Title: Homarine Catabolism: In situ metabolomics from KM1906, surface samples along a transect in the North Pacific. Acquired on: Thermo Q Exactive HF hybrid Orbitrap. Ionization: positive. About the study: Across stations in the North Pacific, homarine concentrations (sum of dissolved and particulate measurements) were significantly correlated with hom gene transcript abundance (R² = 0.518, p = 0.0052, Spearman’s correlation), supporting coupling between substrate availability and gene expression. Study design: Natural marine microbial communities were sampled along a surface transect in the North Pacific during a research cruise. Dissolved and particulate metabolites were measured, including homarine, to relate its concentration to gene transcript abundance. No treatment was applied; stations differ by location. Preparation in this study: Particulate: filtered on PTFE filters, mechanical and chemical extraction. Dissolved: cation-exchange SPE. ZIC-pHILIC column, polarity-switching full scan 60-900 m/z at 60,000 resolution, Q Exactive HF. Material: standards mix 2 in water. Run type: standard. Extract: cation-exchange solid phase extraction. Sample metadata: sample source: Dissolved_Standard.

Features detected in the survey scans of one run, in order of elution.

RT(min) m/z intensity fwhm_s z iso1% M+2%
4.75 358.184 2.6e4 20 - - -
4.75 318.300 2.4e4 10 - - -
4.75 521.124 2.3e4 21 - - -
4.75 742.394 2.3e4 16 - - -
4.75 189.051 2.0e4 35 - - -
4.75 359.988 2.0e4 16 - - -
4.76 564.145 7.2e4 19 - - -
4.76 196.001 6.8e4 27 - - -
4.76 357.192 3.8e4 21 - - -
4.76 536.166 3.4e4 5 - - -
4.76 386.042 2.7e4 22 - - -
4.76 362.984 2.5e4 62 - - -
4.76 366.373 2.3e4 9 - - -
4.76 156.971 2.1e4 21 - - -
4.78 167.126 2.5e4 25 - - -
4.78 288.956 2.2e4 13 - - -
4.79 380.191 1.1e5 29 - - -
4.79 225.134 2.5e4 73 - - -
4.79 153.077 2.2e4 20 - - -
4.79 131.070 2.0e4 12 - - -
4.81 264.979 5.5e4 23 - - -
4.81 112.051 2.8e4 8 - - -
4.81 289.248 2.3e4 58 - - -
4.82 366.063 4.7e4 28 - - -
4.82 146.081 2.5e4 6 - - -
4.82 421.045 2.1e4 41 - - -
4.84 399.109 4.1e4 91 - - -
4.84 288.054 3.3e4 24 - - -
4.84 352.160 3.1e4 22 - - -
4.84 549.080 2.5e4 13 - - -
4.84 89.060 2.3e4 19 - - -
4.84 432.238 2.0e4 12 - - -
4.86 310.036 1.2e5 24 1 13 -
4.86 131.118 7.2e4 85 - - -
4.86 324.217 2.8e4 15 - - -
4.86 191.111 2.6e4 36 - - -
4.86 186.185 2.5e4 19 - - -
4.86 414.194 2.2e4 10 - - -
4.87 384.219 3.2e4 19 - - -
4.87 190.126 2.7e4 39 - - -
4.89 186.952 2.7e4 43 - - -
4.89 218.211 2.1e4 35 - - -
4.89 391.118 2.1e4 6 - - -
4.90 235.080 2.2e4 43 - - -
4.92 297.050 1.5e5 206 - - -
4.92 178.051 6.4e4 31 - - -
4.92 174.112 3.8e4 44 - - -
4.92 243.207 2.1e4 31 - - -
4.93 211.108 2.3e4 59 - - -
4.93 170.118 2.1e4 32 - - -
4.93 229.073 2.0e4 25 - - -
4.95 493.017 3.3e4 10 - - -
4.95 155.118 2.2e4 14 - - -
4.96 246.242 2.5e4 11 - - -
4.96 244.083 2.3e4 30 - - -
4.96 262.144 2.2e4 42 - - -
4.96 355.934 2.2e4 21 - - -
4.96 151.096 2.1e4 46 - - -
4.99 475.297 2.3e4 60 - - -
4.99 374.097 2.2e4 11 - - -
5.01 304.869 4.5e4 15 - - -
5.01 98.985 4.4e4 74 - - -
5.01 327.945 3.5e4 13 - - -
5.02 206.139 1.2e5 4 - - -
5.02 166.050 2.3e4 40 - - -
5.04 500.916 2.1e4 11 - - -
5.06 84.057 2.7e4 7 - - -
5.07 219.035 8.2e4 15 - - -
5.07 520.355 7.1e4 31 1 34 -
5.07 96.056 2.7e4 23 - - -
5.07 227.201 2.1e4 31 - - -
5.07 120.056 2.0e4 7 - - -
5.09 112.062 6.1e4 17 - - -
5.09 148.112 2.4e4 43 - - -
5.10 172.883 1.4e5 18 - - -
5.10 383.971 2.1e4 20 - - -
5.12 213.910 5.5e4 14 - - -
5.12 195.959 4.6e4 19 - - -
5.12 69.045 2.8e4 20 - - -
5.12 111.067 2.6e4 22 - - -
5.12 280.019 2.0e4 14 - - -
5.13 176.092 1.2e5 35 - - -
5.15 336.074 2.6e4 35 - - -
5.20 354.099 2.4e4 46 - - -
5.20 318.028 2.2e4 44 - - -
5.21 107.967 2.6e4 22 - - -
5.21 335.978 2.4e4 33 - - -
5.21 167.107 2.0e4 17 - - -
5.21 316.097 2.0e4 31 - - -
5.23 191.164 2.2e4 57 - - -
5.24 357.098 3.1e4 29 - - -
5.24 367.094 2.0e4 45 - - -
5.24 394.352 2.0e4 25 - - -
5.26 339.129 1.2e5 37 - - -
5.26 126.074 7.3e4 7 - - -
5.26 361.891 2.8e4 15 - - -
5.27 91.042 4.4e4 79 - - -
5.27 384.966 2.1e4 16 - - -
5.29 296.974 2.6e4 17 - - -
5.29 144.066 2.5e4 40 - - -
